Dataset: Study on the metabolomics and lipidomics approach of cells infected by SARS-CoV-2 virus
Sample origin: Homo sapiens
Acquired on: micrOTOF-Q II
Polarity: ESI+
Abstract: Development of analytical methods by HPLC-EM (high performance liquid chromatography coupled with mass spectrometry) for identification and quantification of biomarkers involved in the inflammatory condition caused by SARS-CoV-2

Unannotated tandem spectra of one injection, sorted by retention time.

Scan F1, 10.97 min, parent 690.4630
104.1000: 4
124.9973: 4
142.1250: 2
184.0696: 2
505.2983: 2
547.4531: 2
551.4943: 5
629.3169: 6
630.3315: 2
673.4039: 3
675.4491: 3
686.8194: 2
688.4157: 11
690.4651: 100

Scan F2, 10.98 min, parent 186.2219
128.1367: 22
130.0087: 5
130.1599: 100
132.1400: 11
146.0754: 6

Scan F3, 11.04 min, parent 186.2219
128.1430: 15
129.1469: 19
130.1546: 100
131.1665: 23
186.2231: 65

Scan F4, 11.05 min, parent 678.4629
93.0693: 2
124.9964: 5
184.0687: 9
406.2021: 2
536.4834: 2
546.3298: 3
658.4461: 2
660.4512: 2
661.4464: 7
662.4130: 4
675.4142: 4
675.5602: 3
676.4580: 30
678.4636: 100

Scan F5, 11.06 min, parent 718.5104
104.0985: 7
125.0009: 16
184.0677: 10
359.2639: 9
364.2580: 4
436.2697: 3
504.2890: 3
577.5177: 28
578.5135: 21
701.4437: 7
702.4911: 5
715.4764: 12
716.4926: 33
718.5030: 100

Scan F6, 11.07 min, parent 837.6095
104.1042: 17
125.0300: 24
184.0934: 40
336.2321: 13
572.3517: 14
575.7007: 10
655.1348: 13
725.4465: 10
782.5713: 18
783.5431: 15
823.5764: 9
834.4214: 8
835.5637: 6
837.6076: 100

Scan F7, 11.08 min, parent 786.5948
98.9781: 2
104.1041: 2
124.9980: 9
184.0768: 10
185.0750: 1
786.5978: 100

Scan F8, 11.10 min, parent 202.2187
100.1066: 56
102.1036: 5
142.1587: 100
143.1598: 11
146.0868: 3
202.2154: 8

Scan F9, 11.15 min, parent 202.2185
100.1089: 61
128.1349: 8
142.0445: 4
142.1599: 100
143.1639: 13
144.1627: 4
146.1689: 6
184.2159: 4

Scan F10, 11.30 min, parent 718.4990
98.9822: 2
104.0986: 2
124.9976: 5
185.0795: 2
359.2661: 6
503.3044: 4
577.5163: 10
578.5143: 4
605.8355: 2
659.3892: 2
702.4735: 2
703.4617: 2
716.4806: 30
718.5027: 100

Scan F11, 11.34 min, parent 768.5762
98.9831: 7
104.1044: 5
125.0014: 13
146.9817: 5
184.0730: 13
624.5125: 5
627.5404: 16
628.5231: 5
629.5441: 7
758.5613: 5
760.5696: 10
761.5735: 5
766.5690: 100
768.5809: 87

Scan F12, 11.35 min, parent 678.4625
104.1012: 3
125.0006: 6
184.0710: 11
356.0698: 2
492.3387: 2
498.3507: 2
535.4171: 4
537.4208: 2
644.3894: 2
661.4275: 9
662.4127: 5
675.4507: 5
676.4529: 46
678.4716: 100

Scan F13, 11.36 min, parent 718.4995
86.0861: 4
124.9984: 6
126.0002: 2
184.0724: 8
359.2430: 3
364.2637: 2
577.5231: 6
578.5177: 5
699.4301: 3
702.4692: 2
715.4460: 2
716.4861: 28
716.7217: 2
718.4982: 100

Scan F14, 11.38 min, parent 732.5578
86.0854: 3
98.9802: 2
104.1096: 2
124.9956: 20
184.0724: 15
358.0211: 2
713.6035: 2
714.4734: 1
717.4966: 3
718.5189: 2
729.5571: 2
730.5280: 3
730.7284: 2
732.5594: 100

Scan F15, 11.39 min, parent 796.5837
98.9817: 32
104.1094: 32
125.0029: 100
143.0066: 13
184.0676: 24
352.3469: 18
644.8466: 13
655.5677: 26
705.4896: 17
737.4548: 32
739.4440: 35
760.5474: 18
780.5555: 36
781.5223: 26

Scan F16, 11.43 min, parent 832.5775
105.0638: 9
121.1161: 7
125.0009: 16
184.0789: 15
435.3594: 7
649.4943: 11
650.5283: 11
651.5367: 10
678.4830: 13
679.4706: 9
718.4924: 8
774.5269: 8
775.4617: 8
832.5855: 100

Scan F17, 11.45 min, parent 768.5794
98.9783: 5
124.9982: 16
133.0926: 2
184.0730: 13
385.2564: 2
526.3268: 2
624.4879: 4
627.5281: 14
628.5453: 6
629.5417: 7
759.5544: 6
760.6035: 6
766.5685: 65
768.5861: 100

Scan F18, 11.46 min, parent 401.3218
95.0406: 48
109.0946: 40
142.1610: 41
275.1903: 39
277.2288: 39
278.2176: 60
295.2303: 100
298.0752: 49
299.2556: 59
317.1698: 39
365.2998: 68
366.3413: 38
369.3261: 46
399.2945: 58

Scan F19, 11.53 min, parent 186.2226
93.0508: 14
130.1585: 100
131.1580: 6
186.2188: 14

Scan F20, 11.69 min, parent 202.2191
98.0939: 3
100.1093: 62
101.1123: 13
130.1527: 3
142.1584: 100
143.1513: 7

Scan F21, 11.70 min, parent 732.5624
104.1050: 5
125.0001: 12
184.0739: 9
547.3265: 1
551.4832: 2
689.4799: 1
714.4579: 1
714.5891: 2
715.4849: 3
717.4886: 9
718.4739: 2
730.4268: 3
730.7592: 2
732.5552: 100

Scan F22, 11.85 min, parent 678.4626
125.0009: 7
184.0791: 6
383.1342: 9
439.2091: 5
495.2729: 4
607.4018: 7
659.4084: 12
660.4337: 6
661.4271: 46
662.4267: 13
663.4444: 22
664.4754: 6
676.4489: 44
678.4689: 100

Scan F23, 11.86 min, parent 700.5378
184.0831: 19
299.0764: 17
309.1798: 10
355.0817: 16
358.3239: 11
445.1442: 16
459.2865: 18
470.3285: 10
503.3020: 24
644.4745: 12
683.5336: 100
684.5252: 41
684.8035: 12
698.4337: 12

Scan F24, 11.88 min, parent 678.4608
104.1034: 8
125.0006: 9
184.0786: 9
383.1428: 5
439.1921: 20
495.2599: 7
607.3978: 7
659.4108: 6
661.4373: 28
662.4377: 11
663.4506: 25
664.4459: 10
676.4592: 37
678.4686: 100

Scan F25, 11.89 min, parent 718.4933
124.9965: 19
503.3025: 7
577.5266: 8
578.5234: 3
630.4300: 4
673.4687: 4
699.4391: 5
700.4249: 5
701.4527: 18
702.4608: 14
703.4786: 7
704.4499: 3
716.4820: 43
718.4987: 100

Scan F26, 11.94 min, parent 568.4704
276.1006: 10
281.1806: 9
313.3177: 18
327.2029: 40
328.2102: 21
353.2089: 10
357.3353: 17
358.3167: 10
371.2220: 86
391.3487: 11
401.3473: 9
551.4360: 100
552.4550: 23
553.4285: 20

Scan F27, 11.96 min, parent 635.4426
104.1010: 70
283.1000: 44
284.7145: 68
291.2204: 53
299.1393: 100
300.1355: 94
313.1237: 45
337.2141: 43
565.3892: 42
582.2606: 54
583.2296: 46
615.2156: 41
617.4070: 62
619.3957: 43

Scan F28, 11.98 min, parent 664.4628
313.7182: 29
319.2178: 26
383.1444: 43
435.2993: 26
439.1983: 36
537.3431: 66
538.3392: 38
550.3385: 37
593.3999: 34
621.2832: 33
621.4501: 29
647.4009: 40
649.4293: 100
662.4496: 63

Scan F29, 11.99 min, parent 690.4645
115.0747: 3
124.9978: 11
133.0887: 4
307.7333: 3
416.3157: 3
503.3003: 5
504.3461: 6
569.3855: 4
671.4874: 4
673.4170: 8
674.4261: 5
675.4324: 4
688.5107: 10
690.4634: 100

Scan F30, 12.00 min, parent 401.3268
79.0299: 22
91.0583: 21
92.0482: 23
93.0712: 24
108.0867: 27
114.0947: 22
116.0585: 28
277.2133: 45
295.2278: 100
299.1741: 23
300.1576: 27
300.3020: 23
365.2960: 69
399.3002: 34

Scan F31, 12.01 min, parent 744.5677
104.1037: 8
125.0017: 21
157.1155: 9
310.1444: 8
357.3433: 8
592.4721: 11
603.5390: 61
604.5208: 44
726.4644: 10
727.5383: 18
728.5697: 13
729.5072: 9
742.5301: 61
744.5594: 100

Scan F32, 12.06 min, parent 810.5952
125.0092: 100
288.2003: 20
416.7348: 75
535.7625: 45
623.9224: 22
702.4645: 40
808.7626: 30
810.5886: 73

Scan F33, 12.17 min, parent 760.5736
104.1027: 6
124.9982: 8
184.0851: 5
185.0777: 2
758.5645: 75
760.5801: 100

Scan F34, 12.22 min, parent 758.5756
98.9854: 1
105.1093: 2
124.9994: 12
184.0695: 9
184.1714: 1
185.0813: 1
307.1785: 2
419.3576: 1
496.4857: 1
591.0433: 2
661.4525: 1
680.2014: 2
715.4216: 1
758.5657: 100

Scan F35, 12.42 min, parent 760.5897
124.9959: 6
184.0725: 7
758.5679: 73
760.5806: 100

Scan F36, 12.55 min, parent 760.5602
98.9748: 3
124.9950: 16
184.0773: 9
758.5695: 100

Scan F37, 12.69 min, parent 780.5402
95.0840: 22
104.1081: 6
146.9851: 6
184.0742: 6
393.2946: 18
395.0527: 8
485.2561: 6
577.5165: 8
597.4987: 9
627.3897: 7
721.5931: 6
722.4557: 8
758.5993: 7
780.5502: 100

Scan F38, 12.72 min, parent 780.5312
146.9800: 38
463.4496: 25
487.0993: 20
644.5411: 8
649.8172: 20
712.0201: 72
720.8427: 42
721.1218: 8
721.5208: 33
722.4982: 42
723.5804: 100
761.5713: 30
776.3759: 8
777.0464: 27

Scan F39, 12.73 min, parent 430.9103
158.8499: 7
158.9616: 100
159.9746: 22
163.1303: 4
170.8119: 5
294.9242: 13
371.9991: 6

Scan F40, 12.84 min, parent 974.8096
158.9634: 8
430.9133: 100
431.9112: 19
432.9227: 8
566.8984: 12
702.8570: 4
838.8011: 4

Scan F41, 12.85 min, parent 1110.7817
158.9679: 7
294.9337: 6
430.9121: 100
431.9169: 9
566.8922: 42
702.8614: 24
838.8417: 57
839.8396: 9
974.8273: 5

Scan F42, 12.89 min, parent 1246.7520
158.9657: 5
294.9370: 7
430.9124: 100
431.9184: 6
566.8861: 8
702.8610: 36
703.8665: 8
838.8446: 23
974.8118: 57
975.8142: 9
1110.8024: 6

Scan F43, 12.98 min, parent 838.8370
158.9625: 5
294.9417: 4
430.9110: 100
431.9180: 33
432.9148: 12
566.8963: 8

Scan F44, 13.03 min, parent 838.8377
430.9152: 100
431.9169: 32
432.9194: 10
566.8835: 6

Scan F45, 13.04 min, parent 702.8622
158.9635: 11
294.9405: 12
430.9131: 100
431.9115: 7

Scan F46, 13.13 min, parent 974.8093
158.9638: 10
294.9531: 3
430.9135: 100
431.9166: 30
432.9229: 7
566.8865: 11
702.8777: 5

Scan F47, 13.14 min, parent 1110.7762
158.9637: 8
294.9368: 4
430.9133: 100
431.9149: 10
566.8883: 34
567.8936: 3
702.8622: 20
703.8693: 3
838.8422: 43
839.8469: 6
974.8108: 7

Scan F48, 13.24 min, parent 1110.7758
158.9609: 12
294.9442: 4
430.9126: 100
431.9189: 6
566.8842: 28
702.8654: 23
703.8595: 4
838.8375: 42
839.8345: 7
974.8123: 6

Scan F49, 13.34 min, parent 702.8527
158.9626: 13
294.9364: 10
430.9131: 100
431.9211: 7

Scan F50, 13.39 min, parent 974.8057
158.9616: 6
430.9124: 100
431.9062: 16
566.9033: 5
702.8571: 13
703.8578: 4

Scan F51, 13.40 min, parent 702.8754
158.9643: 13
294.9390: 11
430.9129: 100
431.9232: 8

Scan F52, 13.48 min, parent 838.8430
158.9614: 4
430.9122: 100
431.9182: 21
432.9155: 12

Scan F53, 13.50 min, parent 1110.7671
158.9614: 9
430.9126: 100
431.9188: 4
566.8865: 30
702.8619: 28
838.8420: 45
839.8354: 6
974.8215: 4

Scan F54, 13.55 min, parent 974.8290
158.9680: 11
430.9140: 100
431.9171: 21
432.9167: 8
566.8985: 4
567.9058: 4
702.8636: 9
838.8505: 4

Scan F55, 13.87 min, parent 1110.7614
158.9665: 12
430.9138: 100
431.9174: 9
566.8884: 32
702.8608: 27
838.8339: 47
839.8405: 8
974.8159: 5

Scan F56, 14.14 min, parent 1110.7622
158.9658: 10
294.9408: 5
430.9123: 100
431.9186: 9
566.8889: 32
702.8589: 27
838.8351: 55
839.8375: 6
974.8099: 6

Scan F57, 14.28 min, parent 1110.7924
158.9600: 20
294.9412: 4
430.9125: 100
431.9110: 11
566.8859: 36
702.8629: 29
703.8648: 4
838.8340: 52
839.8402: 7
974.8026: 8

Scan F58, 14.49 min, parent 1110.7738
158.9640: 14
430.9136: 100
431.9099: 8
566.8879: 38
567.8942: 3
702.8597: 25
703.8654: 5
838.8383: 48
839.8300: 9
974.8142: 7

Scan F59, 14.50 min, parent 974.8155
158.9603: 3
430.9135: 100
431.9113: 19
432.9189: 12
566.8922: 3
567.8806: 4
702.8439: 6

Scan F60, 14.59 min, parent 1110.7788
158.9627: 9
430.9145: 100
431.9174: 6
566.8866: 33
567.8826: 3
702.8647: 26
703.8590: 3
838.8356: 43
839.8306: 7
974.8068: 3
